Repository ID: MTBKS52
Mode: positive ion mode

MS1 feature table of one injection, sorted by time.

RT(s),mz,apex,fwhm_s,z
5,186.964,3.4e1,3,-
8,142.969,1.0e1,4,-
10,114.976,1.6e1,4,-
11,186.961,3.2e1,12,-
11,112.959,1.1e1,10,-
12,128.956,4.1e1,35,-
12,111.029,1.5e1,6,-
15,143.963,2.1e1,11,-
15,195.914,1.2e1,4,-
18,139.965,1.1e1,3,-
19,114.969,1.1e1,5,-
20,107.955,1.0e1,11,-
21,186.961,2.3e1,4,-
21,139.973,1.2e1,5,-
21,135.949,1.7e1,7,-
21,158.008,1.3e1,5,-
23,143.965,2.2e1,13,-
24,142.965,1.2e1,3,-
25,159.975,1.1e1,6,-
25,186.964,3.0e1,16,-
26,145.933,3.0e1,7,-
28,142.967,1.6e1,12,-
30,112.962,1.3e1,6,-
30,149.958,1.2e1,4,-
30,115.970,9.3e0,5,-
31,117.939,2.6e1,16,-
31,158.006,1.9e1,16,-
32,143.963,2.2e1,5,-
32,135.947,1.3e1,11,-
33,114.971,9.7e0,4,-
34,107.954,1.2e1,5,-
38,130.972,3.7e1,6,-
38,135.951,1.0e1,5,-
40,117.936,2.3e1,6,-
42,441.883,4.2e1,3,-
42,442.879,3.1e1,3,-
42,123.046,3.1e1,4,-
42,497.922,2.9e1,3,-
42,754.873,2.7e1,2,-
42,152.044,2.7e1,3,-
42,327.907,2.5e1,3,-
42,450.904,2.5e1,4,-
42,611.896,2.3e1,3,-
42,156.020,2.0e1,2,-
42,203.928,1.4e1,3,-
42,228.977,1.2e1,3,-
43,411.929,5.2e1,3,-
43,444.839,4.8e1,3,-
43,100.028,4.7e1,5,-
43,215.922,3.8e1,3,-
43,110.267,2.6e1,3,-
43,272.954,2.6e1,4,-
43,115.995,2.5e1,3,-
43,116.987,2.3e1,4,-
43,232.934,2.0e1,4,-
43,870.822,1.7e1,3,-
43,569.860,1.6e1,4,-
43,555.866,4.6e1,4,-
43,300.906,4.1e1,4,-
43,133.001,2.9e1,4,-
44,149.963,3.0e1,4,-
44,105.007,2.7e1,4,-
44,130.021,2.5e1,6,-
44,153.956,1.6e1,4,-
44,117.949,2.6e1,3,-
46,680.713,5.1e1,2,-
47,1354.397,3.2e1,3,-
47,947.564,4.5e1,3,-
48,1134.459,5.3e1,3,-
48,1242.422,5.1e1,3,-
49,196.880,4.9e1,2,-
50,294.858,5.1e1,2,-
50,116.038,3.0e1,2,-
51,295.124,5.1e1,2,-
51,225.025,1.6e1,4,-
51,247.065,4.3e1,3,-
52,285.021,3.0e1,4,-
52,203.059,4.9e1,4,-
52,886.768,1.0e1,3,-
53,120.072,2.2e1,2,-
53,116.047,3.1e1,3,-
55,265.023,5.0e1,4,-
56,161.095,5.1e1,4,-
56,305.140,1.5e1,5,-
56,149.072,1.4e1,5,-
56,1749.569,5.2e1,3,-
56,432.185,4.8e1,3,-
56,503.218,4.7e1,2,-
56,1048.311,3.2e1,3,1
56,115.042,3.1e1,7,-
56,189.043,2.3e1,5,-
56,143.037,1.6e1,7,-
57,1080.288,4.2e1,4,-
57,112.053,4.1e1,2,-
57,157.019,2.8e1,8,-
57,231.101,2.7e1,3,-
57,217.134,5.3e1,2,-
57,219.107,3.4e1,5,-
57,264.027,3.0e1,10,-
57,189.047,2.6e1,5,-
57,1178.257,2.4e1,4,-
57,104.073,1.8e1,6,-
58,146.097,4.6e1,2,-
58,370.082,2.6e1,3,-
58,673.194,3.0e1,4,-
59,161.100,2.8e1,3,-
59,106.051,1.2e1,3,-
59,656.081,1.2e1,2,-
59,553.072,1.9e1,3,-
59,1239.193,1.2e1,3,-
59,129.024,9.3e0,3,-
60,495.028,4.5e1,4,-
60,174.895,1.2e1,5,-
60,277.980,5.1e1,4,-
60,368.017,2.2e1,8,-
60,306.015,2.1e1,3,-
60,210.944,1.3e1,5,-
60,102.058,1.3e1,3,-
62,348.081,3.8e1,5,-
62,463.070,1.5e1,4,-
63,230.993,2.0e1,5,-
63,325.041,1.6e1,3,-
64,285.927,1.4e1,4,-
64,531.077,2.2e1,4,-
65,334.979,2.3e1,6,-
65,148.068,2.9e1,10,-
66,321.972,3.4e1,6,-
66,157.017,3.2e1,5,-
66,205.958,2.5e1,8,-
66,543.132,2.0e1,4,-
66,451.058,1.3e1,5,-
66,322.978,4.1e1,3,-
66,116.070,1.3e1,6,-
67,157.020,2.7e1,5,-
67,393.985,1.9e1,3,-
69,139.042,2.1e1,9,-
69,130.972,1.5e1,2,-
70,276.126,4.9e1,4,-
70,147.077,1.9e1,6,-
70,264.020,1.6e1,3,-
70,143.037,1.4e1,7,-
71,130.056,2.6e1,5,-
71,247.053,2.5e1,4,-
71,396.036,1.6e1,4,-
73,113.967,2.8e1,6,-
73,276.001,2.0e1,4,-
74,130.974,1.6e1,6,-
74,114.974,1.4e1,7,-
74,277.109,2.5e1,4,-
75,148.069,2.2e1,10,-
75,543.084,1.2e1,3,-
75,117.941,9.9e0,4,-
76,152.063,2.3e1,7,-
76,128.954,2.2e1,13,-
76,101.028,1.1e1,3,-
76,460.201,1.7e1,3,-
76,396.035,1.6e1,5,-
77,112.050,1.6e1,3,-
77,145.966,1.5e1,4,-
77,129.024,1.2e1,8,-
78,308.096,4.3e1,4,-
78,244.093,1.2e1,2,-
78,136.066,4.5e1,3,-
78,157.023,1.9e1,4,-
78,365.100,1.9e1,6,-
79,161.096,5.2e1,2,-
79,146.099,3.9e1,4,-
79,124.042,2.7e1,3,-
79,322.088,2.2e1,4,-
80,168.069,1.2e1,4,-
81,263.020,2.7e1,5,-
81,113.027,2.6e1,5,-
81,247.055,1.5e1,9,-
81,123.014,1.2e1,3,-
81,139.028,1.0e1,5,-
81,141.021,2.3e1,7,-
81,463.997,1.4e1,4,-
81,514.133,1.0e1,4,-
82,130.056,1.4e1,3,-
83,210.936,1.1e1,5,-
83,431.967,1.0e1,5,-
83,302.967,1.0e1,2,-
84,117.940,1.1e1,6,-
84,349.074,1.0e1,3,-
84,148.060,1.4e1,2,-
85,130.971,2.5e1,4,-
85,102.058,1.2e1,2,-
85,104.056,3.4e1,4,-
85,231.015,1.5e1,2,-
86,143.964,1.0e1,5,-
88,113.968,2.3e1,11,-
88,213.966,1.4e1,6,-
88,405.987,5.3e1,4,-
88,187.027,3.1e1,4,-
88,123.013,2.7e1,4,-
88,148.063,1.7e1,7,-
88,212.960,1.0e1,3,-
89,293.579,1.3e1,3,-
89,187.115,3.3e1,6,-
89,452.996,2.6e1,4,-
89,568.148,2.1e1,4,-
89,643.181,2.0e1,4,-
89,104.107,1.3e1,5,-
89,344.939,1.1e1,5,-
90,157.018,5.2e1,6,-
90,175.031,2.0e1,5,-
90,111.012,5.1e1,4,-
90,348.080,4.6e1,3,-
90,248.036,4.2e1,3,-
90,229.162,3.8e1,4,-
90,147.033,3.6e1,3,-
90,215.023,3.0e1,4,-
90,263.964,2.4e1,6,-
91,116.075,1.2e1,5,-
91,115.041,1.0e1,6,-
92,166.079,2.1e1,4,-
92,332.143,1.9e1,4,-
92,261.063,1.4e1,4,-
92,182.968,1.1e1,3,-
93,158.011,1.2e1,6,-
93,113.969,3.6e1,9,-
93,256.133,3.3e1,3,-
94,145.961,1.0e1,2,-
94,130.970,3.3e1,5,-
95,170.087,2.9e1,4,-
95,117.936,1.2e1,4,-
95,130.055,2.3e1,11,-
97,228.973,5.2e1,4,-
97,104.110,1.0e1,16,-
98,246.152,1.1e1,5,-
99,166.064,4.1e1,5,-
99,130.973,2.9e1,11,-
99,121.069,2.2e1,7,-
100,323.088,2.4e1,9,-
100,182.085,2.4e1,4,-
101,643.182,4.4e1,8,-
101,322.592,3.3e1,8,1
102,114.971,1.1e1,8,-
102,515.130,9.9e0,5,-
103,514.143,2.7e1,5,-
104,322.587,3.3e1,4,-
104,182.086,1.4e1,4,-
105,117.938,1.9e1,10,-
106,323.097,1.4e1,5,-
106,190.085,1.4e1,4,-
107,186.963,1.8e1,6,-
107,143.965,1.5e1,5,-
109,330.065,4.2e1,9,-
110,158.967,5.2e1,26,-
110,130.968,2.7e1,5,-
110,158.008,1.2e1,6,-
110,114.974,9.1e0,5,-
111,245.075,1.4e1,4,-
112,616.172,1.3e1,3,-
112,230.166,9.1e0,5,-
113,152.061,3.6e1,4,1
113,166.065,3.6e1,5,-
113,275.567,2.4e1,4,-
113,409.097,2.2e1,2,-
113,334.035,1.3e1,3,-
113,309.093,1.3e1,3,-
113,130.055,5.0e1,5,-
113,213.129,1.4e1,5,-
113,272.976,9.1e0,2,-
114,217.955,3.5e1,4,-
114,213.988,2.4e1,3,-
114,159.032,1.9e1,8,-
115,159.036,2.0e1,4,-
115,142.056,1.3e1,4,-
115,145.939,9.8e0,4,-
115,170.050,4.9e1,3,-
115,189.128,2.4e1,3,-
115,233.152,2.3e1,3,-
116,169.017,2.7e1,5,-
119,137.073,2.0e1,4,-
119,121.069,1.9e1,2,-
120,112.970,9.1e0,6,-
121,229.162,2.3e1,9,-
122,116.075,3.2e1,4,-
122,288.211,1.8e1,4,-
125,130.010,1.1e1,10,-
125,130.052,9.1e0,3,-
126,114.978,1.3e1,7,-
126,186.961,2.1e1,10,-
127,115.969,1.1e1,7,-
127,112.961,1.0e1,5,-
128,143.966,1.1e1,16,-
129,112.017,9.4e0,7,-
129,112.964,1.3e1,4,-
130,132.108,1.3e1,3,-
130,241.159,1.2e1,5,-
131,158.007,2.0e1,13,-
132,141.964,4.9e1,18,1
134,112.961,1.2e1,3,-
134,186.958,2.1e1,5,-
137,114.970,1.9e1,8,-
137,166.085,1.1e1,5,-
139,538.137,3.4e1,3,-
139,186.962,2.4e1,4,-
140,189.130,2.6e1,3,-
140,112.964,1.2e1,7,-
140,307.078,1.0e1,4,-
142,139.039,1.8e1,3,-
142,130.015,1.3e1,4,-
143,139.035,1.5e1,3,-
143,145.933,1.5e1,8,-
144,217.159,3.1e1,3,-
144,202.958,1.0e1,6,-
144,111.988,9.7e0,6,-
145,128.956,4.5e1,46,-
145,179.057,1.9e1,5,-
146,117.937,1.2e1,7,-
147,186.960,2.5e1,14,-
147,169.056,2.5e1,2,-
147,215.142,1.5e1,5,-
148,145.934,1.7e1,2,-
148,117.941,1.0e1,4,-
148,112.957,1.0e1,3,-
149,130.009,9.1e0,4,-
149,115.973,1.3e1,4,-
150,452.179,1.6e1,3,-
150,307.091,1.1e1,3,-
150,338.105,1.0e1,2,-
152,112.963,1.2e1,4,-
153,107.052,1.5e1,4,-
153,111.986,1.1e1,3,-
153,131.053,5.0e1,5,-
153,149.065,2.8e1,5,-
153,103.057,2.4e1,4,-
153,322.221,2.1e1,2,-
155,158.010,3.1e1,6,-
156,434.164,2.8e1,6,-
156,311.130,2.6e1,3,-
156,137.063,1.7e1,4,-
156,114.970,1.4e1,8,-
156,143.964,1.3e1,8,-
156,344.094,1.4e1,3,-
158,145.935,1.4e1,11,-
158,295.135,1.2e1,3,-
159,384.117,4.1e1,2,-
159,385.112,1.1e1,3,-
159,157.141,1.0e1,4,-
161,111.985,1.1e1,4,-
161,130.013,1.3e1,10,-
162,308.097,4.5e1,3,-
163,158.011,2.0e1,3,-
163,360.220,1.2e1,2,-
164,290.182,1.4e1,3,-
164,110.021,1.0e1,7,-
164,201.130,1.4e1,4,-
164,331.194,1.1e1,4,-
165,158.008,2.4e1,4,-
167,115.969,1.1e1,13,-
169,141.963,4.5e1,45,-
170,112.958,1.1e1,3,-
171,111.988,1.1e1,3,-
171,259.052,3.9e1,3,-
171,132.106,2.2e1,3,-
173,186.964,2.8e1,7,-
175,360.224,1.3e1,3,-
175,171.999,9.1e0,4,-
175,112.960,9.1e0,7,-
176,314.184,1.3e1,4,-
176,135.106,3.0e1,2,-
176,111.983,1.7e1,3,-
177,186.961,3.0e1,27,-
177,111.025,2.1e1,6,-
178,130.012,1.6e1,3,-
179,158.008,3.4e1,15,-
181,229.155,1.6e1,4,-
181,102.016,1.4e1,10,-
181,111.986,1.1e1,2,-
182,112.019,1.3e1,5,-
183,302.211,1.1e1,3,-
183,111.990,9.1e0,3,-
184,111.024,2.4e1,6,-
185,253.120,2.5e1,3,-
187,156.974,1.0e1,6,-
188,229.159,4.5e1,4,-
188,348.179,9.1e0,5,-
188,158.010,2.7e1,3,-
189,700.157,3.8e1,5,1
189,159.969,1.0e1,5,-
189,112.015,9.8e0,9,-
190,112.962,1.6e1,6,-
190,114.975,1.4e1,9,-
193,141.963,3.7e1,8,-
193,102.016,1.1e1,3,-
194,110.020,1.1e1,21,-
196,562.250,2.7e1,4,-
196,115.968,1.3e1,5,-
197,186.959,2.6e1,5,-
198,339.095,1.2e1,2,-
199,141.965,3.5e1,12,-
199,158.009,2.5e1,6,-
200,130.011,1.4e1,19,-
201,261.150,2.6e1,3,-
201,730.164,2.1e1,4,-
201,757.205,1.0e1,5,-
202,113.968,5.3e1,48,-
